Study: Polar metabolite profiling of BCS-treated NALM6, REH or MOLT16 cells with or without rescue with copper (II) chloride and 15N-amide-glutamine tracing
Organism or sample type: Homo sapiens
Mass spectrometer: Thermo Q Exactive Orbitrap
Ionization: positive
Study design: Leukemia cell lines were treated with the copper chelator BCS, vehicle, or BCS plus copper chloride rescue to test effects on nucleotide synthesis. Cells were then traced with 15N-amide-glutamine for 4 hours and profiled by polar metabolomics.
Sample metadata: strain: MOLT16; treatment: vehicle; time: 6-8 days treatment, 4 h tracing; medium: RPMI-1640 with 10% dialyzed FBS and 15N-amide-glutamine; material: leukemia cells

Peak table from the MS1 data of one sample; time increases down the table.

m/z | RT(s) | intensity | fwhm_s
124.087 | 561 | 2.8e5 | 114
353.118 | 561 | 2.7e5 | 6
204.070 | 561 | 2.5e5 | 22
403.097 | 561 | 2.4e5 | 16
130.022 | 561 | 2.4e5 | 7
307.112 | 561 | 2.3e5 | 38
219.097 | 561 | 2.1e5 | 13
394.077 | 563 | 9.3e5 | 22
517.130 | 563 | 6.0e5 | 13
306.081 | 563 | 5.1e5 | 39
381.078 | 563 | 4.5e5 | 14
458.086 | 563 | 3.0e5 | 13
343.122 | 563 | 2.9e5 | 13
163.060 | 563 | 2.7e5 | 14
159.029 | 563 | 2.6e5 | 17
189.087 | 563 | 2.4e5 | 13
242.078 | 563 | 1.9e5 | 12
319.076 | 563 | 1.9e5 | 19
334.075 | 563 | 1.7e5 | 23
279.089 | 563 | 1.5e5 | 12
136.060 | 564 | 9.4e5 | 10
361.182 | 564 | 9.3e5 | 13
197.056 | 564 | 8.2e5 | 13
551.074 | 564 | 7.4e5 | 25
157.061 | 564 | 7.4e5 | 14
492.114 | 564 | 7.2e5 | 12
363.113 | 564 | 7.0e5 | 14
447.104 | 564 | 6.6e5 | 12
265.102 | 564 | 6.3e5 | 25
250.111 | 564 | 5.3e5 | 39
549.125 | 564 | 5.3e5 | 12
267.060 | 564 | 4.2e5 | 12
204.044 | 564 | 4.0e5 | 25
273.071 | 564 | 3.6e5 | 14
289.091 | 564 | 3.1e5 | 10
164.085 | 564 | 3.1e5 | 47
287.086 | 564 | 2.8e5 | 16
446.106 | 564 | 2.5e5 | 9
463.119 | 564 | 2.3e5 | 17
416.000 | 564 | 2.2e5 | 124
202.083 | 564 | 2.1e5 | 22
400.015 | 564 | 2.0e5 | 10
304.112 | 564 | 1.8e5 | 10
124.040 | 564 | 1.6e5 | 9
173.056 | 565 | 9.1e5 | 29
90.055 | 565 | 8.2e5 | 13
237.006 | 565 | 7.1e5 | 19
393.102 | 565 | 6.9e5 | 17
429.058 | 565 | 5.3e5 | 13
113.023 | 565 | 4.5e5 | 16
312.091 | 565 | 3.9e5 | 16
567.051 | 565 | 3.9e5 | 20
320.060 | 565 | 3.3e5 | 14
742.090 | 565 | 3.2e5 | 13
223.092 | 565 | 3.1e5 | 19
209.056 | 565 | 3.0e5 | 10
417.112 | 565 | 3.0e5 | 10
137.071 | 565 | 2.9e5 | 32
205.082 | 565 | 2.7e5 | 29
70.029 | 565 | 2.7e5 | 9
230.065 | 565 | 2.5e5 | 17
376.066 | 565 | 2.4e5 | 16
288.070 | 565 | 2.2e5 | 17
346.086 | 565 | 2.1e5 | 13
181.061 | 565 | 1.9e5 | 19
342.101 | 565 | 1.9e5 | 15
342.091 | 565 | 1.7e5 | 12
158.154 | 567 | 8.1e5 | 23
743.087 | 567 | 7.9e5 | 13
190.071 | 567 | 7.2e5 | 13
156.029 | 567 | 6.9e5 | 19
295.112 | 567 | 6.8e5 | 16
381.112 | 567 | 6.2e5 | 19
176.056 | 567 | 4.6e5 | 12
350.118 | 567 | 4.6e5 | 19
272.087 | 567 | 4.5e5 | 16
259.091 | 567 | 4.4e5 | 12
552.102 | 567 | 4.4e5 | 13
218.066 | 567 | 4.1e5 | 28
320.107 | 567 | 4.0e5 | 20
421.106 | 567 | 3.9e5 | 20
345.042 | 567 | 3.7e5 | 10
334.123 | 567 | 3.6e5 | 10
234.060 | 567 | 3.6e5 | 19
430.090 | 567 | 3.5e5 | 19
170.045 | 567 | 3.4e5 | 13
431.092 | 567 | 3.3e5 | 17
433.092 | 567 | 3.0e5 | 28
264.084 | 567 | 3.0e5 | 12
171.029 | 567 | 2.8e5 | 9
246.060 | 567 | 2.8e5 | 17
214.059 | 567 | 2.7e5 | 7
262.102 | 567 | 2.6e5 | 17
375.051 | 567 | 2.6e5 | 17
235.092 | 567 | 2.5e5 | 19
183.077 | 567 | 2.3e5 | 23
434.092 | 567 | 2.3e5 | 13
450.135 | 567 | 2.3e5 | 22
153.066 | 567 | 2.0e5 | 9
376.086 | 567 | 1.9e5 | 7
307.065 | 567 | 1.8e5 | 19
246.108 | 567 | 1.5e5 | 17
316.063 | 568 | 9.1e5 | 12
276.997 | 568 | 8.9e5 | 16
206.066 | 568 | 7.5e5 | 16
213.087 | 568 | 6.3e5 | 13
221.077 | 568 | 6.2e5 | 16
296.096 | 568 | 6.1e5 | 13
365.081 | 568 | 5.3e5 | 19
318.080 | 568 | 5.2e5 | 14
195.077 | 568 | 5.2e5 | 19
289.102 | 568 | 5.1e5 | 55
164.056 | 568 | 4.8e5 | 9
346.062 | 568 | 4.6e5 | 12
213.048 | 568 | 4.6e5 | 9
230.027 | 568 | 4.4e5 | 15
352.086 | 568 | 4.3e5 | 16
322.094 | 568 | 4.1e5 | 13
214.032 | 568 | 3.8e5 | 17
537.042 | 568 | 3.8e5 | 9
461.016 | 568 | 3.5e5 | 7
386.118 | 568 | 3.3e5 | 25
415.081 | 568 | 3.2e5 | 10
124.063 | 568 | 3.2e5 | 19
474.082 | 568 | 2.9e5 | 12
385.069 | 568 | 2.8e5 | 7
126.019 | 568 | 2.6e5 | 12
167.045 | 568 | 2.6e5 | 13
301.065 | 568 | 2.6e5 | 17
452.102 | 568 | 2.5e5 | 28
282.081 | 568 | 2.5e5 | 13
216.050 | 568 | 2.3e5 | 20
448.119 | 568 | 2.3e5 | 16
229.081 | 568 | 2.0e5 | 42
318.091 | 568 | 1.9e5 | 7
267.118 | 568 | 1.9e5 | 17
331.076 | 568 | 1.9e5 | 15
272.075 | 568 | 1.6e5 | 12
178.071 | 570 | 9.1e5 | 13
172.061 | 570 | 7.6e5 | 13
364.122 | 570 | 7.0e5 | 17
340.086 | 570 | 5.6e5 | 25
249.071 | 570 | 5.1e5 | 7
160.061 | 570 | 5.0e5 | 19
323.107 | 570 | 4.6e5 | 23
416.065 | 570 | 4.2e5 | 26
324.091 | 570 | 4.2e5 | 22
155.045 | 570 | 4.2e5 | 13
301.052 | 570 | 4.2e5 | 10
415.097 | 570 | 3.9e5 | 13
276.089 | 570 | 3.6e5 | 16
261.059 | 570 | 3.5e5 | 14
189.051 | 570 | 2.6e5 | 14
233.026 | 570 | 2.6e5 | 13
107.053 | 570 | 2.5e5 | 20
286.054 | 570 | 2.4e5 | 17
317.046 | 570 | 2.3e5 | 10
375.102 | 570 | 2.1e5 | 13
351.102 | 570 | 2.0e5 | 17
200.056 | 570 | 1.9e5 | 31
419.093 | 570 | 1.7e5 | 9
118.050 | 570 | 1.5e5 | 14
164.091 | 570 | 1.5e5 | 16
391.097 | 571 | 8.7e5 | 15
232.092 | 571 | 6.1e5 | 15
281.061 | 571 | 4.5e5 | 33
377.117 | 571 | 3.4e5 | 26
466.099 | 571 | 3.0e5 | 7
344.057 | 571 | 2.8e5 | 10
202.071 | 571 | 2.3e5 | 32
363.052 | 571 | 2.2e5 | 12
279.058 | 571 | 2.1e5 | 13
332.077 | 571 | 2.0e5 | 16
203.114 | 571 | 1.6e5 | 7
130.046 | 573 | 8.7e5 | 13
252.107 | 573 | 6.1e5 | 13
507.114 | 573 | 5.4e5 | 7
139.050 | 573 | 4.0e5 | 19
180.113 | 573 | 2.8e5 | 32
385.027 | 573 | 2.2e5 | 6
274.091 | 573 | 2.2e5 | 33
85.052 | 573 | 2.1e5 | 9
129.102 | 573 | 1.3e5 | 9
338.118 | 574 | 9.2e5 | 15
173.201 | 574 | 2.7e5 | 49
490.176 | 574 | 2.5e5 | 12
107.066 | 574 | 2.1e5 | 13
267.097 | 574 | 2.0e5 | 10
469.129 | 574 | 1.7e5 | 32
150.128 | 574 | 1.4e5 | 48
184.108 | 574 | 1.3e5 | 9
355.067 | 576 | 6.6e5 | 22
96.044 | 576 | 4.7e5 | 25
153.071 | 576 | 3.2e5 | 13
368.090 | 576 | 3.0e5 | 10
156.042 | 576 | 2.5e5 | 17
509.161 | 576 | 2.5e5 | 7
213.160 | 576 | 2.0e5 | 61
566.103 | 576 | 1.8e5 | 9
329.004 | 576 | 1.8e5 | 41
